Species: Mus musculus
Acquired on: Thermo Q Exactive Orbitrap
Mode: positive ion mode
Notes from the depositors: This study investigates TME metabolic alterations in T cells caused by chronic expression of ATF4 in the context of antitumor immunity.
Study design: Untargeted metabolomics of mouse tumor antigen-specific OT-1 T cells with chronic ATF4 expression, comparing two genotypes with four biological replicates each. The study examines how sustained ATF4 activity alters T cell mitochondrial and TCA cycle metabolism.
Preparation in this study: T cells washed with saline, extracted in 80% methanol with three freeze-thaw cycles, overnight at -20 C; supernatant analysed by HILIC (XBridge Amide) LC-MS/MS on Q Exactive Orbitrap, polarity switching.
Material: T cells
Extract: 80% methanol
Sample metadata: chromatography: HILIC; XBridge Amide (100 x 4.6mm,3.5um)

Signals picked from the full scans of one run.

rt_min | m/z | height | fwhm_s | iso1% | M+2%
12.77 | 124.059 | 1.1e5 | 382 | - | -
12.79 | 293.963 | 8.1e5 | 56 | - | -
12.79 | 518.966 | 8.0e5 | 8 | - | -
12.79 | 144.985 | 4.0e5 | 15 | - | -
12.79 | 146.013 | 3.5e5 | 11 | - | -
12.79 | 271.981 | 3.0e5 | 67 | - | -
12.79 | 458.945 | 2.4e5 | 31 | - | -
12.79 | 161.993 | 1.6e5 | 26 | - | -
12.79 | 532.961 | 9.1e4 | 8 | - | -
12.79 | 94.053 | 8.6e4 | 13 | - | -
12.82 | 147.998 | 8.6e5 | 21 | - | -
12.82 | 104.989 | 7.1e5 | 11 | - | -
12.82 | 376.941 | 7.0e5 | 10 | - | -
12.82 | 573.948 | 5.4e5 | 16 | - | -
12.82 | 436.962 | 5.0e5 | 10 | - | -
12.82 | 595.930 | 4.4e5 | 31 | - | -
12.82 | 242.961 | 4.2e5 | 15 | - | -
12.82 | 600.969 | 3.4e5 | 59 | - | -
12.82 | 104.008 | 3.3e5 | 20 | - | -
12.82 | 332.951 | 2.5e5 | 13 | - | -
12.82 | 268.915 | 2.0e5 | 13 | - | -
12.82 | 286.951 | 1.9e5 | 10 | - | -
12.82 | 246.933 | 1.8e5 | 8 | - | -
12.82 | 450.957 | 1.7e5 | 5 | - | -
12.82 | 174.995 | 9.6e4 | 10 | - | -
12.82 | 216.059 | 6.9e4 | 12 | - | -
12.85 | 551.967 | 7.5e5 | 15 | 12 | -
12.85 | 272.957 | 7.4e5 | 13 | - | -
12.85 | 520.945 | 2.0e5 | 8 | - | -
12.85 | 316.920 | 1.8e5 | 10 | - | -
12.85 | 438.942 | 1.4e5 | 10 | - | -
12.85 | 222.005 | 1.2e5 | 17 | - | -
12.85 | 398.923 | 1.1e5 | 8 | - | -
12.85 | 132.084 | 9.4e4 | 10 | - | -
12.85 | 356.939 | 6.8e4 | 10 | - | -
12.88 | 131.118 | 7.7e5 | 540 | 13 | -
12.88 | 132.096 | 4.5e5 | 10 | - | -
12.88 | 164.930 | 2.4e5 | 45 | - | -
12.88 | 121.065 | 2.3e5 | 58 | - | -
12.88 | 117.102 | 2.2e5 | 144 | - | -
12.88 | 236.998 | 1.6e5 | 25 | - | -
12.88 | 183.975 | 1.4e5 | 58 | - | -
12.88 | 226.930 | 1.1e5 | 27 | - | -
12.88 | 218.943 | 1.1e5 | 42 | - | -
12.88 | 310.912 | 1.0e5 | 17 | - | -
12.88 | 146.925 | 8.9e4 | 28 | - | -
12.88 | 104.998 | 8.7e4 | 10 | - | -
12.88 | 262.981 | 7.5e4 | 13 | - | -
12.88 | 154.085 | 6.8e4 | 7 | - | -
12.88 | 308.217 | 6.8e4 | 12 | - | -
12.88 | 206.027 | 5.8e4 | 25 | - | -
12.90 | 296.918 | 3.0e5 | 15 | - | -
12.90 | 142.948 | 2.6e5 | 122 | - | -
12.90 | 234.917 | 2.5e5 | 17 | - | -
12.90 | 212.936 | 1.1e5 | 15 | - | -
12.90 | 522.925 | 9.0e4 | 8 | - | -
12.90 | 131.129 | 9.0e4 | 65 | - | -
12.90 | 120.940 | 7.2e4 | 20 | - | -
12.90 | 266.923 | 7.2e4 | 13 | - | -
12.90 | 128.957 | 5.9e4 | 8 | - | -
12.93 | 203.223 | 7.0e5 | 15 | 11 | -
12.93 | 168.946 | 6.1e5 | 23 | - | -
12.93 | 525.029 | 3.4e5 | 23 | 17 | -
12.93 | 274.936 | 2.6e5 | 22 | - | -
12.93 | 572.903 | 2.1e5 | 22 | - | -
12.93 | 380.900 | 1.6e5 | 15 | - | -
12.93 | 358.918 | 1.3e5 | 20 | - | -
12.93 | 147.162 | 7.7e4 | 23 | - | -
12.93 | 132.091 | 7.5e4 | 18 | - | -
12.93 | 285.155 | 6.0e4 | 10 | - | -
12.93 | 201.196 | 5.7e4 | 13 | - | -
12.93 | 252.928 | 4.0e4 | 10 | - | -
12.96 | 395.410 | 1.4e5 | 18 | - | -
12.96 | 186.912 | 8.6e4 | 23 | - | -
12.96 | 656.883 | 6.4e4 | 12 | - | -
12.96 | 526.883 | 6.1e4 | 13 | - | -
12.96 | 112.112 | 6.1e4 | 138 | - | -
12.96 | 274.910 | 5.5e4 | 18 | - | -
12.96 | 442.900 | 5.3e4 | 8 | - | -
12.99 | 132.097 | 5.4e5 | 15 | - | -
12.99 | 404.025 | 9.7e4 | 22 | - | -
12.99 | 318.899 | 8.6e4 | 13 | - | -
12.99 | 67.042 | 6.6e4 | 155 | - | -
12.99 | 248.912 | 6.2e4 | 20 | - | -
12.99 | 332.894 | 5.4e4 | 22 | - | -
13.01 | 78.956 | 2.7e5 | 52 | - | -
13.01 | 118.082 | 1.2e5 | 17 | - | -
13.01 | 312.892 | 6.4e4 | 28 | - | -
13.01 | 167.081 | 4.0e4 | 8 | - | -
13.01 | 247.004 | 3.8e4 | 12 | - | -
13.04 | 118.082 | 1.3e5 | 22 | - | -
13.04 | 184.920 | 1.2e5 | 37 | - | -
13.04 | 283.018 | 7.8e4 | 23 | - | -
13.04 | 270.894 | 6.4e4 | 22 | - | -
13.04 | 250.891 | 4.7e4 | 32 | - | -
13.07 | 305.000 | 4.1e4 | 22 | - | -
13.07 | 589.922 | 3.4e4 | 13 | - | -
13.13 | 122.946 | 1.4e5 | 102 | - | -
13.13 | 261.037 | 4.4e4 | 23 | - | -
13.13 | 166.093 | 3.6e4 | 22 | - | -
